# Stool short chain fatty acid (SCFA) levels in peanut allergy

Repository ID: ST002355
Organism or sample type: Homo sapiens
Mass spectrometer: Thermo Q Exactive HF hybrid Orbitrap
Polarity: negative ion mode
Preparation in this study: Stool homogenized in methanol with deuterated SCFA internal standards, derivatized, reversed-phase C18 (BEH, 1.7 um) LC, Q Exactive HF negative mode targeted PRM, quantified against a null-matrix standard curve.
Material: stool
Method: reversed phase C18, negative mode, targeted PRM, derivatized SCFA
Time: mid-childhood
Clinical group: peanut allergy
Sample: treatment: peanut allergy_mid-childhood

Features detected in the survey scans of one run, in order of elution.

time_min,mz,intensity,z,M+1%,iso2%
5.07,365.903,5.2e3,-,-,-
5.07,174.933,5.2e3,-,-,-
5.07,244.960,5.1e3,-,-,-
5.08,427.148,6.5e3,-,-,-
5.08,441.893,4.8e3,-,-,-
5.08,318.953,6.8e3,-,-,-
5.08,266.910,5.1e3,-,-,-
5.09,259.920,7.0e3,-,-,-
5.09,254.942,5.9e3,-,-,-
5.09,261.920,5.6e3,-,-,-
5.09,186.888,4.7e3,-,-,-
5.09,174.914,2.4e4,-,-,-
5.09,235.861,1.6e4,-,-,-
5.09,225.062,7.2e3,-,-,-
5.09,433.837,6.3e3,-,-,-
5.09,284.955,5.7e3,-,-,-
5.09,248.891,5.0e3,-,-,-
5.10,201.932,1.1e4,-,-,-
5.10,395.962,6.7e3,-,-,-
5.10,197.043,6.4e3,-,-,-
5.10,228.994,6.3e3,-,-,-
5.10,290.949,5.8e3,-,-,-
5.10,231.956,4.8e3,-,-,-
5.10,166.014,7.4e3,-,-,-
5.10,222.919,6.3e3,-,-,-
5.10,277.907,6.2e3,-,-,-
5.10,382.912,5.8e3,-,-,-
5.10,324.909,5.7e3,-,-,-
5.11,199.899,1.3e4,-,-,-
5.11,482.812,7.0e3,-,-,-
5.11,320.891,4.8e3,-,-,-
5.12,285.927,5.1e3,-,-,-
5.12,323.100,8.3e3,-,-,-
5.12,180.813,7.4e3,-,-,-
5.12,243.010,5.6e3,-,-,-
5.12,208.953,5.2e3,-,-,-
5.13,235.990,1.3e4,-,-,-
5.13,332.933,6.4e3,-,-,-
5.13,267.909,4.9e3,-,-,-
5.13,181.016,9.8e3,-,-,-
5.13,166.014,7.9e3,-,-,-
5.13,155.873,7.0e3,-,-,-
5.14,220.913,4.8e3,-,-,-
5.14,199.899,1.1e4,-,-,-
5.14,334.881,7.2e3,-,-,-
5.14,481.877,4.9e3,-,-,-
5.15,151.039,7.5e3,-,-,-
5.15,423.843,7.5e3,-,-,-
5.15,240.925,5.5e3,-,-,-
5.15,292.871,5.3e3,-,-,-
5.15,280.938,4.9e3,-,-,-
5.16,361.968,2.7e4,-,-,-
5.16,383.852,5.8e3,-,-,-
5.16,207.066,6.4e3,-,-,-
5.16,391.022,6.2e3,-,-,-
5.16,199.921,5.5e3,-,-,-
5.16,182.921,2.1e4,-,-,-
5.16,199.899,1.1e4,-,-,-
5.16,322.041,6.8e3,-,-,-
5.17,348.057,2.5e4,-,-,-
5.17,332.064,8.3e3,-,-,-
5.17,364.973,7.6e3,-,-,-
5.17,383.008,7.1e3,-,-,-
5.17,367.000,6.2e3,-,-,-
5.17,192.932,5.2e3,-,-,-
5.17,445.832,5.0e3,-,-,-
5.17,397.973,1.8e4,-,-,-
5.17,387.944,1.3e4,-,-,-
5.17,365.004,1.1e4,-,-,-
5.17,396.954,1.1e4,-,-,-
5.17,237.898,8.1e3,-,-,-
5.17,343.894,6.8e3,-,-,-
5.17,350.148,6.6e3,-,-,-
5.17,432.992,6.0e3,-,-,-
5.17,399.970,6.0e3,-,-,-
5.17,343.005,5.7e3,-,-,-
5.17,406.007,4.9e3,-,-,-
5.18,361.047,2.4e4,-,-,-
5.18,174.996,1.9e4,-,-,-
5.18,363.004,1.3e4,-,-,-
5.18,383.029,1.1e4,-,-,-
5.18,165.019,1.0e4,-,-,-
5.18,367.043,9.4e3,-,-,-
5.18,457.984,7.4e3,-,-,-
5.18,416.044,7.3e3,-,-,-
5.18,457.013,6.7e3,-,-,-
5.18,274.961,5.5e3,-,-,-
5.18,389.025,1.7e4,-,-,-
5.18,323.035,1.7e4,-,-,-
5.18,430.991,1.0e4,-,-,-
5.18,363.965,7.4e3,-,-,-
5.18,207.976,6.6e3,-,-,-
5.18,439.425,4.9e3,-,-,-
5.19,199.899,1.2e4,-,-,-
5.19,207.051,8.0e3,-,-,-
5.19,155.071,7.4e3,-,-,-
5.19,381.015,7.2e3,-,-,-
5.19,389.941,6.2e3,-,-,-
5.19,246.965,1.9e4,-,-,-
5.19,394.040,1.4e4,-,-,-
5.19,303.950,7.4e3,-,-,-
5.19,287.913,6.1e3,-,-,-
5.19,341.906,5.0e3,-,-,-
5.19,290.874,4.8e3,-,-,-
5.19,185.043,4.8e3,-,-,-
5.20,204.937,5.2e3,-,-,-
5.20,324.908,4.9e3,-,-,-
5.20,178.815,3.2e4,-,-,-
5.20,264.909,7.0e3,-,-,-
5.20,249.905,5.7e3,-,-,-
5.20,463.897,5.7e3,-,-,-
5.21,187.934,5.4e3,-,-,-
5.21,207.877,8.6e3,-,-,-
5.21,333.896,6.8e3,-,-,-
5.21,363.889,6.7e3,-,-,-
5.21,207.976,6.4e3,-,-,-
5.21,220.913,4.8e3,-,-,-
5.21,248.891,4.6e3,-,-,-
5.22,366.931,7.3e3,-,-,-
5.22,161.893,6.5e3,-,-,-
5.22,182.921,2.0e4,-,-,-
5.22,226.900,6.3e3,-,-,-
5.22,300.932,5.4e3,-,-,-
5.22,288.915,5.4e3,-,-,-
5.23,162.838,7.7e3,-,-,-
5.23,488.895,6.0e3,-,-,-
5.23,219.862,5.9e3,-,-,-
5.23,177.952,5.9e3,-,-,-
5.23,254.942,5.3e3,-,-,-
5.23,235.862,1.5e4,-,-,-
5.23,421.843,7.0e3,-,-,-
5.23,236.912,6.7e3,-,-,-
5.23,363.876,4.9e3,-,-,-
5.24,163.039,6.0e3,-,-,-
5.24,213.887,5.2e3,-,-,-
5.24,433.837,4.9e3,-,-,-
5.24,199.899,1.4e4,-,-,-
5.24,445.832,5.3e3,-,-,-
5.24,180.813,8.4e3,-,-,-
5.24,309.880,6.5e3,-,-,-
5.24,237.956,5.3e3,-,-,-
5.24,183.913,5.3e3,-,-,-
5.24,240.903,5.3e3,-,-,-
5.24,208.953,5.2e3,-,-,-
5.25,410.813,7.1e3,-,-,-
5.25,326.855,6.3e3,-,-,-
5.25,418.846,5.8e3,-,-,-
5.25,285.927,5.4e3,-,-,-
5.25,323.939,6.4e3,-,-,-
5.25,192.890,6.2e3,-,-,-
5.25,184.950,5.6e3,-,-,-
5.25,290.874,5.3e3,-,-,-
5.25,165.930,4.7e3,-,-,-
5.25,163.897,4.7e3,-,-,-
5.26,166.014,8.6e3,-,-,-
5.26,345.865,6.9e3,-,-,-
5.26,365.903,6.4e3,-,-,-
5.26,360.106,5.3e3,-,-,-
5.26,320.891,5.0e3,-,-,-
5.26,276.922,6.7e3,-,-,-
5.26,272.945,5.2e3,-,-,-
5.27,415.867,8.6e3,-,-,-
5.27,160.915,5.7e3,-,-,-
5.27,218.963,5.0e3,-,-,-
5.28,199.899,1.3e4,-,-,-
5.28,155.045,5.7e3,-,-,-
5.29,181.016,1.1e4,-,-,-
5.29,174.933,5.7e3,-,-,-
5.29,254.927,5.1e3,-,-,-
5.29,174.996,2.2e4,-,-,-
5.29,207.984,6.5e3,-,-,-
5.29,481.877,5.3e3,-,-,-
5.29,283.954,4.8e3,-,-,-
5.29,235.990,1.5e4,-,-,-
5.29,243.010,6.5e3,-,-,-
5.29,154.946,6.2e3,-,-,-
5.29,193.932,6.1e3,-,-,-
5.29,230.766,5.8e3,-,-,-
5.29,422.945,5.8e3,-,-,-
5.29,423.844,5.3e3,-,-,-
5.30,395.962,5.7e3,-,-,-
5.30,267.909,5.6e3,-,-,-
5.30,232.764,5.1e3,-,-,-
5.30,198.922,4.6e3,-,-,-
5.30,411.855,6.7e3,-,-,-
5.30,456.879,4.8e3,-,-,-
5.31,261.893,9.4e3,-,-,-
5.31,196.946,9.1e3,-,-,-
5.31,290.971,6.7e3,-,-,-
5.31,317.892,5.7e3,-,-,-
5.31,240.925,5.3e3,-,-,-
5.31,418.847,4.9e3,-,-,-
5.31,311.852,4.7e3,-,-,-
5.31,199.899,1.5e4,-,-,-
5.31,183.913,6.5e3,-,-,-
5.32,214.948,4.8e3,-,-,-
5.32,182.921,2.0e4,-,-,-
5.32,283.930,8.5e3,-,-,-
5.32,447.910,7.3e3,-,-,-
5.32,216.937,6.2e3,-,-,-
5.32,434.874,4.9e3,-,-,-
5.32,159.886,4.6e3,-,-,-
5.32,332.932,6.2e3,-,-,-
5.32,300.986,4.6e3,-,-,-
5.33,154.898,1.3e4,-,-,-
5.33,173.118,7.2e3,-,-,-
5.33,158.892,6.6e3,-,-,-
5.33,294.915,5.9e3,-,-,-
5.33,165.930,4.8e3,-,-,-
5.33,225.062,7.5e3,-,-,-
5.33,359.853,6.1e3,-,-,-
5.33,281.855,5.2e3,-,-,-
5.33,365.903,5.0e3,-,-,-
5.33,284.955,4.8e3,-,-,-
5.34,198.922,6.2e3,-,-,-
5.34,186.888,5.9e3,-,-,-
5.34,171.940,5.9e3,-,-,-
5.34,441.893,5.4e3,-,-,-
5.34,174.933,5.0e3,-,-,-
5.34,363.889,4.9e3,-,-,-
5.34,382.912,4.6e3,-,-,-
5.35,231.955,6.3e3,-,-,-
5.35,168.905,6.0e3,-,-,-
5.35,350.184,1.1e4,-,-,-
5.35,227.129,7.2e3,-,-,-
5.36,249.905,6.2e3,-,-,-
5.36,423.844,6.1e3,-,-,-
5.36,182.921,2.2e4,-,-,-
5.36,268.113,1.2e4,-,-,-
5.36,168.002,6.0e3,-,-,-
5.36,380.923,5.8e3,-,-,-
5.36,244.888,6.2e3,-,-,-
5.36,238.083,6.0e3,-,-,-
5.36,390.892,5.6e3,-,-,-
5.37,265.095,2.1e4,-,-,-
5.37,339.912,7.6e3,-,-,-
5.37,280.939,5.2e3,-,-,-
5.37,184.950,5.1e3,-,-,-
5.37,308.907,5.8e3,-,-,-
5.37,228.994,5.0e3,-,-,-
5.37,248.891,4.8e3,-,-,-
5.38,436.878,1.5e4,-,-,-
5.38,196.946,1.1e4,-,-,-
5.38,186.933,5.3e3,-,-,-
5.38,224.883,5.1e3,-,-,-
5.38,341.906,5.1e3,-,-,-
5.38,314.874,6.2e3,-,-,-
5.38,276.980,4.9e3,-,-,-
5.39,284.932,5.6e3,-,-,-
5.39,290.874,5.5e3,-,-,-
5.39,197.043,5.2e3,-,-,-
5.39,214.970,4.9e3,-,-,-
5.39,354.896,6.2e3,-,-,-
5.39,287.913,5.4e3,-,-,-
5.39,155.071,4.8e3,-,-,-
5.39,174.998,1.2e4,-,-,-
5.39,199.899,1.1e4,-,-,-
5.39,271.925,6.4e3,-,-,-
5.39,324.908,5.1e3,-,-,-
5.39,365.850,5.0e3,-,-,-
5.39,344.979,4.7e3,-,-,-
5.40,216.937,4.7e3,-,-,-
5.40,282.880,6.0e3,-,-,-
5.41,334.881,5.9e3,-,-,-
5.41,363.889,5.1e3,-,-,-
5.41,169.086,4.9e3,-,-,-
5.41,383.852,5.0e3,-,-,-
5.42,190.904,5.2e3,-,-,-
5.42,165.930,5.2e3,-,-,-
5.42,318.875,6.6e3,-,-,-
5.42,300.932,5.5e3,-,-,-
5.43,166.926,1.6e4,-,-,-
5.43,207.012,9.1e3,-,-,-
5.43,187.934,8.8e3,-,-,-
5.43,296.891,7.3e3,-,-,-
5.44,156.987,8.1e3,-,-,-
5.44,193.926,5.4e3,-,-,-
5.44,270.949,5.3e3,-,-,-
5.44,284.932,4.6e3,-,-,-
5.44,180.812,1.1e4,-,-,-
5.44,199.899,1.0e4,-,-,-
5.44,168.923,8.8e3,-,-,-
5.44,259.919,7.4e3,-,-,-
5.44,303.932,6.6e3,-,-,-
5.44,163.039,6.2e3,-,-,-
5.44,492.806,6.0e3,-,-,-
5.44,319.890,5.9e3,-,-,-
5.44,334.881,5.5e3,-,-,-
5.44,264.910,4.7e3,-,-,-
5.44,310.858,4.7e3,-,-,-
5.44,198.922,4.7e3,-,-,-
5.45,237.908,6.1e3,-,-,-
5.45,390.892,5.8e3,-,-,-
5.45,460.857,4.6e3,-,-,-
5.46,230.900,6.8e3,-,-,-
5.46,281.855,6.0e3,-,-,-
5.46,254.927,5.1e3,-,-,-
5.46,483.855,4.7e3,-,-,-
5.46,166.014,7.0e3,-,-,-
5.46,254.942,5.9e3,-,-,-
5.46,475.860,5.6e3,-,-,-
5.47,287.064,1.4e4,-,-,-
5.47,292.056,9.9e3,-,-,-
5.47,300.919,7.2e3,-,-,-
5.47,276.922,5.5e3,-,-,-
5.47,151.039,8.2e3,-,-,-
5.47,260.045,7.3e3,-,-,-
5.47,154.014,5.4e3,-,-,-
5.47,168.905,5.2e3,-,-,-
5.48,294.110,1.2e4,-,-,-
5.48,194.966,5.7e3,-,-,-
5.48,215.926,5.5e3,-,-,-
5.48,287.913,5.5e3,-,-,-
5.48,308.912,5.7e3,-,-,-
5.49,182.921,2.0e4,-,-,-
5.49,354.897,7.0e3,-,-,-
5.49,166.014,6.9e3,-,-,-
5.49,281.936,5.9e3,-,-,-
5.49,216.937,4.8e3,-,-,-
5.49,168.920,6.9e3,-,-,-
5.49,363.889,5.6e3,-,-,-
5.49,204.937,5.5e3,-,-,-
5.49,158.014,5.4e3,-,-,-
5.49,199.097,5.3e3,-,-,-
5.49,199.899,1.3e4,-,-,-
5.49,222.886,7.3e3,-,-,-
5.49,292.871,6.0e3,-,-,-
5.49,171.940,5.9e3,-,-,-
5.49,366.172,5.6e3,-,-,-
5.49,264.929,5.3e3,-,-,-
5.49,326.855,5.0e3,-,-,-
5.50,366.931,8.4e3,-,-,-
5.50,336.132,6.8e3,-,-,-
5.50,169.086,6.0e3,-,-,-
5.50,365.903,5.4e3,-,-,-
5.50,153.981,5.3e3,-,-,-
5.50,290.949,5.1e3,-,-,-
5.50,228.994,4.9e3,-,-,-
5.50,193.926,4.9e3,-,-,-
5.50,207.976,5.8e3,-,-,-
5.50,179.033,5.4e3,-,-,-
5.50,359.853,5.4e3,-,-,-
5.50,189.889,5.3e3,-,-,-
5.51,279.938,2.2e4,-,-,-
5.51,392.952,1.6e4,-,-,-
5.51,182.048,9.1e3,-,-,-
5.51,324.943,6.0e3,-,-,-
5.51,410.813,5.2e3,-,-,-
5.51,259.968,4.7e3,-,-,-
5.51,282.880,4.7e3,-,-,-
5.51,182.921,1.5e4,-,-,-
5.51,244.041,1.4e4,-,-,-
5.51,316.933,7.3e3,-,-,-
5.51,416.847,6.6e3,-,-,-
5.51,324.908,6.5e3,-,-,-
5.51,158.892,6.4e3,-,-,-
5.51,388.913,5.3e3,-,-,-
5.51,216.937,5.1e3,-,-,-
5.51,422.945,4.9e3,-,-,-
5.52,218.015,2.4e4,-,-,-
5.52,316.017,8.1e3,-,-,-
5.52,318.953,7.5e3,-,-,-
5.52,333.896,6.3e3,-,-,-
5.52,274.961,5.8e3,-,-,-
5.52,272.945,5.5e3,-,-,-
5.52,186.888,4.7e3,-,-,-
5.52,314.936,1.7e4,-,-,-
5.52,178.025,1.5e4,-,-,-
5.52,290.874,5.9e3,-,-,-
5.52,423.843,5.8e3,-,-,-
5.52,277.936,5.6e3,-,-,-
5.52,481.877,5.3e3,-,-,-
5.52,294.035,2.4e4,-,-,-
5.52,182.045,1.8e4,-,-,-
5.52,323.910,7.0e3,-,-,-
5.52,361.091,6.4e3,-,-,-
5.52,344.979,5.6e3,-,-,-
5.52,248.891,5.1e3,-,-,-
5.52,292.871,4.8e3,-,-,-
5.53,181.038,2.7e4,-,-,-
5.53,154.946,4.9e3,-,-,-
5.53,304.907,1.1e4,-,-,-
5.53,249.032,9.0e3,-,-,-
5.53,363.876,6.2e3,-,-,-
5.53,300.932,5.0e3,-,-,-
5.54,317.892,6.3e3,-,-,-
5.54,228.963,7.8e3,-,-,-
5.54,249.905,7.0e3,-,-,-
5.54,283.930,5.4e3,-,-,-
5.54,162.982,5.1e3,-,-,-
5.55,280.928,9.6e3,-,-,-
5.55,244.888,7.0e3,-,-,-
5.55,196.943,6.0e3,-,-,-
5.55,165.930,5.6e3,-,-,-
5.55,215.010,2.9e4,-,-,-
5.55,324.964,1.6e4,-,-,-
5.55,279.110,1.1e4,-,-,-
5.55,180.812,9.2e3,-,-,-
5.55,161.893,6.9e3,-,-,-
5.55,355.894,5.7e3,-,-,-
